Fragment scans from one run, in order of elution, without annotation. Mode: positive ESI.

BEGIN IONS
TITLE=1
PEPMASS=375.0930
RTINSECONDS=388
102.0626 4
121.0618 8
123.0441 8
135.0439 5
149.0588 29
163.0385 100
164.0403 12
175.0397 5
177.0563 27
178.0547 6
178.0879 4
181.0501 6
195.0642 6
247.0745 3
END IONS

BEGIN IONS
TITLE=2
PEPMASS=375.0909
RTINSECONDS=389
121.0625 16
123.0441 4
135.0470 3
145.0293 4
149.0603 30
163.0405 100
164.0399 7
165.0458 4
175.0584 3
177.0546 39
178.0562 7
181.0490 14
195.0789 4
265.0825 4
END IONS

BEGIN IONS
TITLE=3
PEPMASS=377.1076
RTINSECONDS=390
117.0319 5
121.0652 8
123.0396 6
133.0656 8
149.0601 40
152.0756 5
163.0397 100
164.0407 10
167.0677 5
177.0557 24
179.0693 9
181.0521 19
195.0668 8
249.1046 6
END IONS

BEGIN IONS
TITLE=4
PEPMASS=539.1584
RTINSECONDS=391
149.0577 4
151.0780 7
161.0639 9
163.0394 58
164.0440 10
165.0837 4
169.0867 5
177.0549 21
178.0567 5
179.0698 100
180.0730 12
181.0506 46
182.0537 9
197.0827 47
END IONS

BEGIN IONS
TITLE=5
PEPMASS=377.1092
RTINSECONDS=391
105.0788 7
121.0633 11
133.0672 8
135.0737 9
149.0616 35
161.0584 12
163.0383 100
164.0392 19
175.0391 13
177.0547 35
178.0616 10
179.0784 12
181.0561 12
195.0663 9
END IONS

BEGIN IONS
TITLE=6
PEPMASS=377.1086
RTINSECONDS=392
79.0514 8
81.0689 11
93.0711 8
121.0627 8
149.0614 31
150.0592 9
151.0761 13
163.0392 100
164.0410 23
177.0569 41
178.0605 12
179.0715 13
181.0499 28
195.0602 9
END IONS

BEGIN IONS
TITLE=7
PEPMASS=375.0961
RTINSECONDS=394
81.0722 5
121.0644 9
135.0441 5
145.0314 4
149.0600 32
163.0391 100
164.0394 7
173.0561 4
175.0423 6
177.0542 38
178.0588 6
181.0501 12
195.0601 4
197.0759 4
END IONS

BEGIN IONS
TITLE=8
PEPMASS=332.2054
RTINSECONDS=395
93.0745 28
107.0851 52
118.0624 55
145.1001 19
164.1050 19
175.1097 20
192.0987 46
193.1089 19
244.1644 21
254.1901 18
296.1997 32
297.2555 18
314.2088 100
315.2108 18
END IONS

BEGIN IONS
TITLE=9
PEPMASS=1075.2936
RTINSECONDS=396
163.0394 61
177.0525 23
179.0673 10
181.0515 18
195.0646 23
197.0765 17
357.0992 90
358.1025 29
359.1147 16
375.1075 100
376.1183 29
377.1202 43
519.1454 9
539.1603 27
END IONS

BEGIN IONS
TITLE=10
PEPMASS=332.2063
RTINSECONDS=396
93.0673 26
107.0843 37
118.0643 26
119.0804 19
120.0813 19
123.1145 30
148.1118 20
164.1042 30
192.1039 56
193.1164 20
296.1993 25
297.1987 35
314.2134 100
315.2168 57
END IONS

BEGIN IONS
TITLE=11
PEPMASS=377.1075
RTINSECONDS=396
121.0655 12
133.0626 16
135.0426 9
135.0805 6
149.0577 29
150.0581 8
161.0538 9
163.0395 100
164.0416 15
177.0561 22
179.0680 16
181.0444 23
197.0833 8
322.1056 7
END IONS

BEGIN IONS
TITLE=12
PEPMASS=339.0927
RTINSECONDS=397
81.0319 7
81.0738 3
85.0285 8
93.0663 4
97.0256 4
111.0438 3
121.1010 4
145.0293 27
177.0546 100
178.0564 13
194.0532 3
217.0936 3
287.1912 3
321.0963 3
END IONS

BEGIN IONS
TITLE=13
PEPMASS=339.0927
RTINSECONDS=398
69.0316 3
81.0360 5
85.0274 8
95.0892 5
99.0445 6
107.0867 3
109.0264 4
111.0870 3
117.0320 4
145.0278 27
177.0544 100
178.0570 13
195.0686 6
321.1030 3
END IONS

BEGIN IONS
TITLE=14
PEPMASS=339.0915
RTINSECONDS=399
69.0329 3
81.0338 8
85.0285 3
93.0698 2
99.0447 3
107.0889 2
109.0282 3
111.0384 2
127.0371 2
145.0288 33
146.0324 6
177.0544 100
178.0569 11
195.0642 3
END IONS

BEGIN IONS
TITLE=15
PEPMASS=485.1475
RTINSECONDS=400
71.0483 28
85.0289 34
97.0266 6
129.0529 24
145.0308 7
147.0629 6
177.0539 100
178.0609 18
205.0453 4
241.0843 4
253.1304 4
323.1097 4
339.0983 17
340.0996 6
END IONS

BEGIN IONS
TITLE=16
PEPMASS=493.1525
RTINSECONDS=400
97.0303 5
103.9459 4
145.0416 6
167.0912 4
177.0547 100
178.0560 15
195.0674 8
339.1115 18
340.1098 5
END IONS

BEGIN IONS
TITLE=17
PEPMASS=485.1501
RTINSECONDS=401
71.0490 25
83.0495 4
85.0274 23
97.0268 4
119.0742 5
127.0358 4
129.0569 15
145.0330 5
147.0644 4
177.0548 100
178.0610 10
207.0884 4
339.1113 8
340.1360 5
END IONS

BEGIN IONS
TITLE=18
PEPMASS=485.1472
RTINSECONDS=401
71.0488 17
85.0308 28
117.0763 3
127.0411 6
129.0536 21
137.0590 7
145.0343 8
147.0668 11
177.0547 100
178.0613 15
195.0674 6
279.1078 4
287.0917 6
339.1036 12
END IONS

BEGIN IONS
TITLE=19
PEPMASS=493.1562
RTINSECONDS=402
145.0244 5
149.1481 2
177.0544 100
178.0594 16
215.0874 3
339.1033 34
340.1078 8
END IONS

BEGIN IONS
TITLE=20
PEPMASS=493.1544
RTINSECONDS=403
97.0297 3
159.1198 2
177.0552 100
178.0601 14
193.1321 3
195.0643 7
261.0975 3
299.1999 3
339.1051 37
340.1090 11
341.1051 2
END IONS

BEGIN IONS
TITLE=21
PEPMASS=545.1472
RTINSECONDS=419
137.0919 4
177.0558 100
177.1423 5
178.0607 13
321.1034 5
339.1050 14
339.1556 6
340.1058 7
340.1856 4
431.1193 6
END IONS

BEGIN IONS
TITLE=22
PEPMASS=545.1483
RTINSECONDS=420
177.0547 100
177.1357 3
178.0560 16
179.0596 3
189.1080 2
321.1093 8
339.1097 17
340.1058 7
528.2753 2
543.3619 2
END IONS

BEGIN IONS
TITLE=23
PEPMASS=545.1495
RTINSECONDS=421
69.0696 2
145.0327 2
177.0552 100
178.0560 14
179.0604 3
195.0604 4
321.1076 4
322.1100 2
339.1055 15
340.1203 3
440.2479 2
END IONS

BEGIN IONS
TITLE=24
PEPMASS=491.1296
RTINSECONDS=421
97.0271 7
135.0420 4
145.0289 15
163.0360 8
177.0546 100
178.0549 9
179.0567 4
195.0641 12
204.0890 6
339.0977 23
340.1004 6
END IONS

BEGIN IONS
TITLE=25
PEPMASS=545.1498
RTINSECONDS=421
175.0311 2
177.0540 100
178.0563 10
195.0626 6
321.0896 2
339.1083 13
340.1378 3
END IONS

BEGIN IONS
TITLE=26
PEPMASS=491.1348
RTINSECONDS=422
85.0283 2
97.0298 6
135.0419 3
145.0274 7
149.0974 3
153.0549 4
177.0543 100
177.1283 2
178.0557 11
195.0676 10
307.1469 3
321.1046 7
339.1119 14
340.1085 6
END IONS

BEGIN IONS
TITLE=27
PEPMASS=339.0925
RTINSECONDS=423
81.0326 10
93.0684 8
95.0528 4
97.0307 5
97.0549 4
117.0364 5
119.0817 4
121.1002 6
125.0615 5
145.0316 25
171.1261 5
177.0529 100
178.0587 13
217.1509 4
END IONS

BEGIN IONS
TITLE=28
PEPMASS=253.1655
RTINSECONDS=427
67.0561 24
71.0484 11
81.0693 6
85.0650 100
105.0680 8
107.0890 11
113.0576 6
121.1002 6
133.1013 7
135.0750 5
147.0756 5
END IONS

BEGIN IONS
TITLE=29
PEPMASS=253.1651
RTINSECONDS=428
67.0555 26
68.0606 6
69.0321 6
71.0489 12
81.0748 9
85.0648 100
91.0494 6
93.0689 10
107.0862 21
109.1013 6
113.0610 13
133.0982 7
133.1180 6
175.1557 8
END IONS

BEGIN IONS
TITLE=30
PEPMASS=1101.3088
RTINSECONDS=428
177.0555 100
177.1060 7
195.0661 88
196.0654 8
265.0731 14
339.1061 42
353.1083 8
357.1370 7
371.1148 88
372.1131 22
373.1132 8
389.1223 60
390.1383 11
551.1946 9
END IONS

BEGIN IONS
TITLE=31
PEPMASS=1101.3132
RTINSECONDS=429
177.0544 100
195.0656 100
265.0672 20
339.1039 40
340.1117 10
343.1221 12
357.1178 15
371.1085 77
371.1967 16
372.1144 17
389.1263 58
390.1379 12
533.1781 10
583.2015 10
END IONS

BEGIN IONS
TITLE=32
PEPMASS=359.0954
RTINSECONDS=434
77.0371 6
103.0528 6
121.0622 8
147.0445 100
149.0595 39
150.0642 7
159.0411 16
165.0557 19
167.0740 7
177.0529 41
178.0666 9
179.0657 6
189.0124 6
193.0717 5
END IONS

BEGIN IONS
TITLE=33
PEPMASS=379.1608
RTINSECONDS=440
93.0709 5
103.0525 6
121.0654 16
149.0591 100
149.1205 6
150.0624 7
167.0691 8
167.1084 5
169.1208 4
177.0557 45
178.0531 4
185.1384 4
195.0633 16
196.0746 4
END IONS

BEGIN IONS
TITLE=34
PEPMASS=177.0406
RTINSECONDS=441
77.0377 100
78.0453 27
79.0541 40
81.0328 18
89.0389 20
91.0548 64
93.0695 39
103.0533 94
105.0718 40
117.0333 22
121.0635 48
131.0491 56
149.0602 19
159.0421 20
END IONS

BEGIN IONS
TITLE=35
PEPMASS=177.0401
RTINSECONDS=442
77.0379 100
79.0551 36
89.0392 18
91.0548 62
93.0706 48
103.0527 96
105.0444 11
105.0694 40
117.0326 12
121.0632 35
131.0506 48
149.0635 16
159.0428 26
162.0357 13
END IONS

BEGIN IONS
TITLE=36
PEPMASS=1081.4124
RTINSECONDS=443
167.1090 2
177.0538 24
178.0585 2
195.0659 17
343.1535 44
344.1576 9
361.1647 90
362.1681 19
363.1786 3
379.1752 100
380.1773 24
381.1711 3
523.2209 3
541.2286 4
END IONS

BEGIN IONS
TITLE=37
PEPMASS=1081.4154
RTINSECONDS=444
167.1060 3
177.0553 26
178.0600 3
195.0667 22
343.1554 40
344.1551 7
361.1658 88
362.1664 18
363.1785 3
379.1758 100
380.1805 22
381.1806 4
523.2098 3
541.2282 6
END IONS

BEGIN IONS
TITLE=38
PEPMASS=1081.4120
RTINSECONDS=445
177.0550 25
178.0571 3
195.0670 18
343.1537 43
344.1536 10
344.2029 3
361.1642 92
362.1716 16
363.1613 2
379.1746 100
380.1801 20
381.1778 3
523.2069 4
541.2295 5
END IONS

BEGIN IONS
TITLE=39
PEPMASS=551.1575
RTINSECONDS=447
133.0652 2
149.0588 5
151.0773 2
161.0594 5
177.0544 100
178.0582 10
179.0708 26
195.0656 41
196.0721 4
197.0806 13
247.0606 3
339.1016 4
371.1090 7
372.1140 3
END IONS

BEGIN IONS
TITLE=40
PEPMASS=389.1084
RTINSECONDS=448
117.0320 2
121.0632 4
145.0278 15
149.0589 17
150.0587 3
159.0438 3
175.0379 5
177.0553 100
178.0578 14
179.0691 5
193.1208 3
195.0673 14
233.1534 5
307.0898 3
END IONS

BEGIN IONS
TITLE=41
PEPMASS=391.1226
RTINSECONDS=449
133.0613 3
137.0565 3
145.0305 11
149.0598 11
151.0690 3
161.0550 4
177.0543 100
178.0593 16
179.0703 5
193.1231 3
195.0656 12
196.0676 3
233.1556 5
307.0954 3
END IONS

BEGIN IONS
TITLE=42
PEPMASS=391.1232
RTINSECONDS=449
81.0711 4
121.0647 3
133.1008 3
145.0298 9
149.0605 6
151.0735 4
177.0551 100
178.0597 23
179.0658 8
193.1183 3
195.0644 17
197.0827 4
215.1363 3
233.1488 8
END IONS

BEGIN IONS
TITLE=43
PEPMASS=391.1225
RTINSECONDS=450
81.0661 4
117.0342 4
121.0674 4
137.0630 4
145.0278 15
149.0594 10
150.0630 4
151.0749 6
177.0550 100
178.0619 15
179.0705 7
193.1213 4
195.0682 14
196.0666 6
END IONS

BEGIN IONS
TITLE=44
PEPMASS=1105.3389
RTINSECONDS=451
177.0541 34
179.0722 11
195.0645 45
197.0820 27
341.1303 9
371.1120 16
372.1199 9
373.1263 24
389.1232 20
390.1254 9
391.1367 100
392.1372 16
553.1836 24
554.1960 8
END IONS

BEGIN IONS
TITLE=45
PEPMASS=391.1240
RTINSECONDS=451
81.0689 6
121.0667 4
133.0639 5
145.0268 10
149.0581 5
151.0743 6
161.0595 4
173.1265 4
177.0547 100
178.0577 18
179.0704 11
195.0631 24
229.0327 3
233.1578 6
END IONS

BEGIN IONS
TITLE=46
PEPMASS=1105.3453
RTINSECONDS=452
177.0543 36
179.0703 11
195.0645 59
196.0663 10
197.0802 30
341.1144 10
371.1075 16
373.1264 33
389.1248 28
390.1329 10
391.1394 100
392.1432 20
553.1853 28
554.1907 12
END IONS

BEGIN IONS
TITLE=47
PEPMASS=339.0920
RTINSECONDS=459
81.0693 9
83.0523 5
85.0272 7
93.0655 7
97.0301 5
97.0615 7
107.0841 7
119.0946 6
135.1176 7
145.0297 25
149.1330 7
177.0542 100
178.0598 12
194.1171 5
END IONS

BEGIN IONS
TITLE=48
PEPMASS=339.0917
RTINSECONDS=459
69.0352 6
93.0705 5
95.0520 3
97.0292 5
107.0897 4
117.0327 5
145.0269 31
146.0320 5
147.1149 4
149.0648 4
167.0800 4
173.1299 6
177.0559 100
178.0612 13
END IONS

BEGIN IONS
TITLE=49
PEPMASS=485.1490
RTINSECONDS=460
71.0485 25
85.0291 31
97.1117 5
129.0583 10
137.1282 5
145.0309 8
147.0601 11
177.0571 100
178.0563 20
223.0431 5
305.0974 4
339.1037 14
340.1277 4
469.2213 5
END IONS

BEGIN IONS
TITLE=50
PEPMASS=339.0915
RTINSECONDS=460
69.0320 3
85.0278 3
97.0283 8
107.0816 4
117.0314 8
119.0880 3
121.0998 3
125.0589 3
145.0286 33
146.0333 3
149.0613 3
177.0548 100
178.0578 12
195.0640 4
END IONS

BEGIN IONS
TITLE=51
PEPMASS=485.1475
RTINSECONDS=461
71.0495 21
83.0544 4
85.0281 40
86.0317 4
127.0377 4
129.0546 16
137.0570 4
145.0329 5
147.0677 5
177.0549 100
177.1924 4
178.0602 10
195.0620 6
339.1042 15
END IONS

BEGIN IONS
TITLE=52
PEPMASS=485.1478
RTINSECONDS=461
71.0490 29
85.0276 42
99.0418 4
127.0358 3
129.0543 12
137.0617 4
145.0298 4
147.0621 10
177.0549 100
178.0580 17
179.0561 4
323.1286 4
339.1028 8
341.1616 3
END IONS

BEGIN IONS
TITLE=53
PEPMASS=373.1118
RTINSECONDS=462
93.0725 12
115.0545 6
117.0466 6
119.0845 13
123.1356 8
151.0759 6
161.0698 11
177.0587 6
179.0701 100
180.0741 11
181.0781 5
284.1809 9
307.2434 6
340.2038 7
END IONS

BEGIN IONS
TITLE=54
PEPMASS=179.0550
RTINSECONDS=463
77.0380 19
78.0462 18
79.0543 62
89.0380 57
90.0422 17
91.0551 24
92.0245 20
103.0546 25
105.0697 100
115.0550 10
117.0325 31
133.0673 43
138.0309 27
161.0585 87
END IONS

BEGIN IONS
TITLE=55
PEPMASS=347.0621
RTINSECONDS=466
84.0550 6
135.1324 5
169.0242 6
177.0630 6
185.1442 6
207.1133 7
258.0548 18
286.0457 47
287.0514 7
314.0425 60
315.0489 12
331.0339 7
332.0556 100
333.0541 29
END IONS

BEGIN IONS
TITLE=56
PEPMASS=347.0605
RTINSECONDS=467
137.0214 5
182.0271 4
185.1012 4
258.0552 16
259.0523 7
286.0459 65
287.0536 15
303.0598 7
314.0435 75
315.0473 12
317.0229 4
331.0537 4
332.0535 100
333.0587 23
END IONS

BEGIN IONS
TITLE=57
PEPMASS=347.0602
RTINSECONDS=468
258.0549 17
259.0526 5
286.0458 72
287.0482 14
288.0582 5
302.0360 4
302.1031 3
314.0423 77
315.0443 16
316.0494 6
331.0488 7
332.0550 100
333.0553 26
334.0599 8
END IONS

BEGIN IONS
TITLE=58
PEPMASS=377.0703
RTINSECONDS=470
105.0327 9
133.0349 10
175.0765 13
288.0451 9
316.0512 38
317.0904 9
333.0476 8
333.1925 9
344.0514 46
346.0455 9
361.0891 12
362.0635 100
363.0740 27
END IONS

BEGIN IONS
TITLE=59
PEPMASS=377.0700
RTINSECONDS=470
121.0204 7
207.1253 7
288.0684 9
316.0585 37
317.0597 14
331.0403 6
332.0908 6
344.0549 39
345.0513 16
347.0438 7
361.0421 11
362.0633 100
363.0735 20
363.1346 10
END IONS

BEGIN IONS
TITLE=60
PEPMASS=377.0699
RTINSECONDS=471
288.0620 16
289.0602 4
289.1168 3
316.0555 39
317.0521 7
344.0525 46
345.0545 12
347.0364 12
348.0700 3
361.0527 4
361.1062 4
362.0620 100
363.0673 18
364.0739 4
END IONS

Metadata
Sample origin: Eremophila platycalyx
MS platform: micrOTOF-Q II
Study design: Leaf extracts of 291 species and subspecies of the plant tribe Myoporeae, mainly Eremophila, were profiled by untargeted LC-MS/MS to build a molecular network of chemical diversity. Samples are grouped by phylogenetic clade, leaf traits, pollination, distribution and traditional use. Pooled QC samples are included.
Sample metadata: material: leaf extract; setting: eremean; phylogenetic clade: h11
Study: Plant tribe Myoporeae: 291 species and subspecies
